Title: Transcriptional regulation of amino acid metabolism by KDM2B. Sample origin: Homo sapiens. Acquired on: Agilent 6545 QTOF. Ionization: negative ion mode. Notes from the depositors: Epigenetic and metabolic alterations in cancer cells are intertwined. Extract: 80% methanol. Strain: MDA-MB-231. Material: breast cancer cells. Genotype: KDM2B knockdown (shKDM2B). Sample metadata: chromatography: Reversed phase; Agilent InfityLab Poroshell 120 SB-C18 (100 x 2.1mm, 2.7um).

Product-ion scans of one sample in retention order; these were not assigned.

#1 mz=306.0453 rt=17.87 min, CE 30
mz                 relative abundance
=====================================
289.0317           239
288.0337           557
287.0394           277
266.9869           158
262.0377           181
244.0287           154
175.0193           999
174.0244           917
131.0123           261
130.0162           150

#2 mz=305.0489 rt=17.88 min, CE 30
mz                 relative abundance
=====================================
288.0340           442
287.0392           513
264.9875           151
262.0385           180
175.0193           449
174.0221           999
173.0269           397
145.0286           188
131.0120           197
130.0158           191

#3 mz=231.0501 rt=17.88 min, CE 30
mz                 relative abundance
=====================================
231.0515           999
210.9992           33
187.8707           26
115.9193           41
101.0209           32
100.0248           26
99.9243            47
87.0052            46
86.0086            56
70.9691            29

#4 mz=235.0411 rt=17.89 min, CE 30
mz                 relative abundance
=====================================
218.0311           301
217.0332           304
214.9942           204
194.9862           157
189.0358           544
188.0391           290
145.0284           143
102.9997           999
102.0036           196
89.0034            324

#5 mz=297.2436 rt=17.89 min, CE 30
mz                 relative abundance
=====================================
297.2439           999
279.2318           95
276.9883           21
256.9832           40
254.2581           44
253.2535           490
251.2396           16
112.9848           21
72.9745            11
71.0486            53

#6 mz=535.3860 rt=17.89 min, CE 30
mz                 relative abundance
=====================================
490.3877           206
489.3794           999
401.0706           33
297.2925           57
297.0155           31
122.9746           74
94.9787            218
81.0913            28

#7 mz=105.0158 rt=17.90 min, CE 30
mz                 relative abundance
=====================================
97.7199            811
95.8914            698
72.0990            999

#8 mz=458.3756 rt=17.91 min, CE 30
mz                 relative abundance
=====================================
458.3743           742
386.3147           385
385.3156           999
368.3077           67
367.3069           117
332.2721           117
331.2687           301
314.2588           94
313.2573           261
295.2473           120

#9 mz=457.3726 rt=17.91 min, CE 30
mz                 relative abundance
=====================================
457.3707           999
386.3148           82
385.3156           696
367.3063           108
332.2722           28
331.2686           234
314.2589           20
313.2575           205
295.2463           78
131.0151           17

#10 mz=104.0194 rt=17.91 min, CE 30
mz                 relative abundance
=====================================
92.7637            611
82.1410            624
77.4326            827
76.0125            591
72.1601            999
66.9144            584
64.2639            603
57.7971            631

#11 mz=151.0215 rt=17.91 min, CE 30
mz                 relative abundance
=====================================
132.0122           86
131.0123           306
130.0166           65
105.0157           999
104.0196           143
82.9648            59
79.9123            60
70.9153            117
55.9579            60
53.0696            59

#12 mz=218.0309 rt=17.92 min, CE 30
mz                 relative abundance
=====================================
218.0310           999
201.0159           15
200.0189           21
173.0225           283
172.0274           270
171.0305           33
145.0285           89
144.0314           98
87.0052            66
86.0085            23

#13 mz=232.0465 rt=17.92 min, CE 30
mz                 relative abundance
=====================================
232.0474           999
214.0346           16
187.0430           17
115.9193           19
102.9997           13
102.0036           23
101.0209           33
99.9243            20
87.0050            60
86.0086            25

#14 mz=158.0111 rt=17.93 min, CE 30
mz                 relative abundance
=====================================
158.0108           217
144.9986           30
131.0123           985
130.0166           999
129.0195           94
114.9876           104
102.9868           68
92.9947            32
86.9921            36
68.9942            22

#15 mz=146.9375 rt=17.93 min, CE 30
mz                 relative abundance
=====================================
102.9472           908
71.5770            999
64.2312            387
60.7658            395
57.2274            399
56.8206            435

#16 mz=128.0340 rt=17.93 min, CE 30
mz                 relative abundance
=====================================
128.0344           999
97.7208            972
70.3875            920
66.9622            351

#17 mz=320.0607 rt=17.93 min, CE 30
mz                 relative abundance
=====================================
303.0487           337
302.0502           979
288.0338           328
276.0549           287
214.9942           254
189.0363           555
188.0391           753
175.0190           999
174.0243           965
131.0123           404

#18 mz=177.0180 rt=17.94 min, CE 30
mz                 relative abundance
=====================================
177.0174           401
147.0083           114
145.0284           106
141.8673           169
132.0119           542
131.0132           373
130.0152           126
113.0008           999
92.9946            907
62.9874            100

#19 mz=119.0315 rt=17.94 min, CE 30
mz                 relative abundance
=====================================
97.7171            654
92.1759            564
86.6246            612
84.2739            577
71.6972            999
56.2997            564
52.4160            551

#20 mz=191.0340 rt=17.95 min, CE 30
mz                 relative abundance
=====================================
170.9858           58
160.8401           34
146.9372           327
142.9910           26
130.0169           34
111.0074           30
103.9191           52
102.9472           999
87.9237            46
58.9932            101

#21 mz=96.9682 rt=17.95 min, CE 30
mz                 relative abundance
=====================================
78.9575            999
77.0662            19
71.0480            49
53.8924            22

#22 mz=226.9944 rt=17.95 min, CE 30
mz                 relative abundance
=====================================
226.9918           133
207.0044           177
186.9993           310
166.9917           63
164.0031           66
162.9979           999
158.9779           131
142.9911           914
130.9824           130
92.9938            59

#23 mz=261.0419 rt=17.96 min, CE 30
mz                 relative abundance
=====================================
261.0434           104
244.0289           88
243.0303           93
219.0263           38
218.0307           259
217.0355           179
216.0385           37
131.0122           622
130.0165           999
129.0197           274

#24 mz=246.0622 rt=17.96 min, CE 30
mz                 relative abundance
=====================================
246.0631           999
226.9950           63
219.0268           73
218.0310           105
204.9892           112
201.0216           232
180.9875           118
176.9971           56
173.0268           148
101.0209           62

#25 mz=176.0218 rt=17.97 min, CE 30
mz                 relative abundance
=====================================
176.0228           143
160.9758           118
147.9647           65
146.9608           999
131.0137           125
130.0166           105
118.9647           111
113.0009           299
111.0052           64
92.9946            364

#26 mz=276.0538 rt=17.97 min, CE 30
mz                 relative abundance
=====================================
276.0546           103
258.0413           69
233.0427           154
232.0472           259
231.0515           70
145.0284           442
144.0313           322
131.0123           999
130.0166           698
129.0197           56

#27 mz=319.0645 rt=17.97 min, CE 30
mz                 relative abundance
=====================================
302.0490           606
301.0510           640
287.0395           415
278.9886           417
214.9944           504
188.0392           514
187.0431           315
175.0193           404
174.0241           999
173.0269           347

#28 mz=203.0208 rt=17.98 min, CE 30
mz                 relative abundance
=====================================
182.9861           16
160.0265           18
158.0108           999
157.0152           353
156.0183           15
148.0266           13
130.0166           194
129.0198           73

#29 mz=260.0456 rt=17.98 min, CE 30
mz                 relative abundance
=====================================
260.0464           80
243.0308           133
242.0351           72
218.0309           91
217.0358           256
216.0386           103
174.9972           41
131.0123           257
130.0166           999
129.0198           565

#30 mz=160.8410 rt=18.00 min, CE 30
mz                 relative abundance
=====================================
160.8403           999
132.9795           97
131.9834           51
120.9902           20
116.9273           50
105.0158           61
104.0196           25
99.0434            30
87.0051            36
71.9124            23
